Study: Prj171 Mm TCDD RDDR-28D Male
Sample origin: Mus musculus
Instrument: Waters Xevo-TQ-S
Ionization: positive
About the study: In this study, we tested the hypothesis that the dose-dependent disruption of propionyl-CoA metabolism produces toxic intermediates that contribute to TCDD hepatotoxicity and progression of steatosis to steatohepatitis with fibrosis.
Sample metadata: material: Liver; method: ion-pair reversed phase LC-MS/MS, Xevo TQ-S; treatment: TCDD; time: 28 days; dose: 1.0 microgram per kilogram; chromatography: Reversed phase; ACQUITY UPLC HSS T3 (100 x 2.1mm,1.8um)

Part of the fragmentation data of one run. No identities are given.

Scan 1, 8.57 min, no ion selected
Ion m/z | Relative
208.000 | 9
194.000 | 17
156.100 | 100
150.100 | 69

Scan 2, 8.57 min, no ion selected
Ion m/z | Relative
208.000 | 9
194.000 | 25
156.100 | 64
150.100 | 100

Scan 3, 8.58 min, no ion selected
Ion m/z | Relative
208.000 | 14
194.000 | 20
156.100 | 52
150.100 | 100

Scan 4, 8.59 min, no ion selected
Ion m/z | Relative
208.000 | 7
194.000 | 11
156.100 | 55
150.100 | 100

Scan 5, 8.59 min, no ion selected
Ion m/z | Relative
208.000 | 5
194.000 | 18
156.100 | 62
150.100 | 100

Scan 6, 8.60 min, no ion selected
Ion m/z | Relative
208.000 | 13
194.000 | 20
156.100 | 69
150.100 | 100

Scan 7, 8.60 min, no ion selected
Ion m/z | Relative
208.000 | 19
194.000 | 17
156.100 | 59
150.100 | 100

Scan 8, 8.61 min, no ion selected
Ion m/z | Relative
208.000 | 38
194.000 | 29
156.100 | 88
150.100 | 100

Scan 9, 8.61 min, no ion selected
Ion m/z | Relative
194.000 | 13
156.100 | 44
150.100 | 100

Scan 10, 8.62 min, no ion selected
Ion m/z | Relative
208.000 | 30
194.000 | 23
156.100 | 97
150.100 | 100

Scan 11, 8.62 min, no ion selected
Ion m/z | Relative
208.000 | 12
194.000 | 19
156.100 | 51
150.100 | 100

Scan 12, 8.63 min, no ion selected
Ion m/z | Relative
208.000 | 11
194.000 | 9
156.100 | 60
150.100 | 100
